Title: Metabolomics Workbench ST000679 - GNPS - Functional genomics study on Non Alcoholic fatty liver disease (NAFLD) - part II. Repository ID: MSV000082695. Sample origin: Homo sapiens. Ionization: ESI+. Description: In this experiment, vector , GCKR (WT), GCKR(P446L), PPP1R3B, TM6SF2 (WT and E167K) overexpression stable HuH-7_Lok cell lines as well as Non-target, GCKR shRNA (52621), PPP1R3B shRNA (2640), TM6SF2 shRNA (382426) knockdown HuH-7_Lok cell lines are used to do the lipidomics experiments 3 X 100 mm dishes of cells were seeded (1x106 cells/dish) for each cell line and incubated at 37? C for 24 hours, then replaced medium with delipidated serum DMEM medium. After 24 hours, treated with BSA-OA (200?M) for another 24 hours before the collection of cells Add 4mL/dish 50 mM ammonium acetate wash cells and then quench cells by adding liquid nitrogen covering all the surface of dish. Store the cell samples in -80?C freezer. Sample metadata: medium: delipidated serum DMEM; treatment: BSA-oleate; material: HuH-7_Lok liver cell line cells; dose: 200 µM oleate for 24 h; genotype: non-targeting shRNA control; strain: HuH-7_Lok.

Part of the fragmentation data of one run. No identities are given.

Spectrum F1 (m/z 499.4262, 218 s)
59.0626:19 111.0923:2 301.1501:2 373.9641:2 413.2636:5 441.3096:2 458.2556:2 464.3061:2 464.3821:2 499.4232:100

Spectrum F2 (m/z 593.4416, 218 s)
133.0847:3 149.0255:3 279.1585:4 298.3055:4 315.1644:2 413.2502:3 533.2368:8 576.3464:8 584.9268:11 593.4382:100

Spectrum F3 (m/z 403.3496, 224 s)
59.0616:2 95.0897:2 136.1193:2 276.2752:3 294.2886:10 367.3378:2 368.3227:12 385.3453:11 386.3409:18 403.3513:100

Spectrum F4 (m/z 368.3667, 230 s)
59.0627:28 88.1120:100 89.1156:42 199.9621:26 256.2079:11 308.1863:12 338.3640:19 350.3607:10 351.1920:13 351.2404:46

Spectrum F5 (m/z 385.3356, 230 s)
59.0627:12 121.1014:9 135.1212:8 159.1142:8 173.1305:13 193.1984:9 275.2702:9 293.2812:30 367.3315:100 367.3726:12

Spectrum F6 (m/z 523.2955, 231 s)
117.0694:100 132.1369:49 133.1412:27 221.1320:29 311.2916:34 312.2985:30 312.3205:14 401.2269:16 413.2746:29 479.3159:14

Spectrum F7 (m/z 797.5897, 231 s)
184.0705:29 185.0744:9 407.1628:4 407.3112:23 413.2651:100 656.4869:10 737.3036:5 737.4147:4 758.9487:4 779.5427:77

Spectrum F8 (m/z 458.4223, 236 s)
88.1125:100 285.1629:9 315.1748:17 381.2808:9 398.2933:38 423.3073:9 423.3546:17 423.3703:9 441.3202:77 441.4019:10

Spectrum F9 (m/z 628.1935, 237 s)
223.0621:24 267.0002:18 281.0499:17 341.0177:15 355.0697:76 371.1012:100 429.0895:12 445.1201:26 593.1581:9 628.1939:83

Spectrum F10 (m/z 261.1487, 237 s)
98.9757:100 99.9784:20 159.9059:14 160.0014:9 160.0318:35 200.0236:5 201.0199:21 226.1493:22 242.9716:17 261.1460:18

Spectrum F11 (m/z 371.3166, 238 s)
59.0643:14 83.0518:9 101.0609:16 111.0463:32 129.0541:79 147.0661:27 241.1815:21 259.1852:37 354.3435:15 371.3154:100

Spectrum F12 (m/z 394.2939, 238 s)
149.0219:56 150.0257:71 151.0278:79 152.0301:30 167.0327:5 168.0379:11 169.0403:11 281.1589:6 282.1615:7 394.2923:100

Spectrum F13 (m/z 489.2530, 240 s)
99.0926:3 160.9883:7 169.0868:2 204.9814:16 273.1133:8 303.1306:4 317.1035:51 335.1174:2 377.1222:15 489.2525:100

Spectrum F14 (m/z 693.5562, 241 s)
184.0741:25 301.1415:22 302.1428:23 303.1476:12 413.2620:43 414.2693:72 415.2715:69 578.5154:9 633.2520:6 693.5494:100

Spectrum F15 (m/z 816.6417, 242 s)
184.0706:21 339.2912:12 462.2924:24 475.3421:6 639.4981:40 657.5110:34 675.5154:21 780.5197:35 798.5356:100 799.6138:30

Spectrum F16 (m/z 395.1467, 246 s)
149.0225:39 150.0274:66 151.0278:100 152.0302:68 153.0335:23 168.0354:10 169.0381:18 170.0404:12 282.1659:11 283.1726:12

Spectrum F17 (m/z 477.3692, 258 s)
59.0618:33 86.0697:3 149.0238:3 199.0987:1 255.1309:2 279.1646:1 394.2333:4 436.3217:2 460.2892:2 477.3690:100

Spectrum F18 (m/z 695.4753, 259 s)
59.0652:1 163.1093:2 184.0732:2 219.1737:57 566.3141:2 580.5356:20 622.3944:3 639.3282:1 695.4811:100

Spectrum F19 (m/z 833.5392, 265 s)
163.1107:2 219.1747:6 524.2857:2 580.3260:3 592.2601:2 598.3555:11 704.3970:9 760.4496:18 816.5127:9 833.5419:100

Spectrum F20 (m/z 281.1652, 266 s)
121.0278:3 123.0336:3 149.0228:55 150.0260:85 151.0275:100 198.1228:3 205.0862:5 206.0898:6 207.0892:19 281.1660:30

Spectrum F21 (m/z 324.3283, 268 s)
86.0955:1 112.0521:1 149.0229:25 205.0847:12 223.1029:3 279.0933:2 279.1582:25 282.1803:2 289.1658:1 324.3259:100

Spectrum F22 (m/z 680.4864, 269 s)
184.0714:3 285.2428:4 313.2727:34 454.2839:3 495.2611:3 521.4606:4 539.4576:1 551.3314:3 663.4492:12 680.4952:100

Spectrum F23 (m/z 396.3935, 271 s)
59.0618:100 88.1106:3 118.0848:5 118.1231:3 161.1395:3 184.0713:3 312.1430:3 338.3439:7 351.3480:4 379.2723:4

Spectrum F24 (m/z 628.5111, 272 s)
247.2052:2 271.1600:3 291.2304:3 350.3456:4 355.0530:3 359.2064:11 453.3749:3 485.3487:28 611.4959:14 628.5177:100

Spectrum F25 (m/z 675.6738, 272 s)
184.0752:67 185.0745:30 285.1670:28 303.3079:6 321.3181:15 338.3445:100 397.2922:31 657.5134:5 658.4322:7 658.5240:24

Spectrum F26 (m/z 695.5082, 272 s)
59.0604:2 219.1644:2 301.1474:2 512.4385:11 512.4683:1 580.5331:19 636.4179:6 636.4474:14 677.4822:3 695.5063:100

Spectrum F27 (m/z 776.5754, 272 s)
184.0723:13 185.0751:1 386.3956:2 617.5178:1 758.4591:1 758.5578:12 774.0746:1 776.5775:100

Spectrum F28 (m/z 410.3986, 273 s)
132.1414:13 149.0235:22 150.0281:16 151.0288:12 362.3846:11 374.3770:9 392.3876:100 393.2936:35 393.3787:5 410.3980:57

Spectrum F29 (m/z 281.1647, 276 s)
121.0285:4 122.0314:3 123.0329:4 149.0225:61 150.0253:89 151.0280:100 205.0842:4 206.0879:8 207.0920:18 281.1626:29

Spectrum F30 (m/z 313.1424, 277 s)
59.0607:3 91.0547:83 149.0208:100 194.9044:2 205.0853:32 239.0627:4 271.1352:4 296.1740:2 296.2087:5 313.1462:29
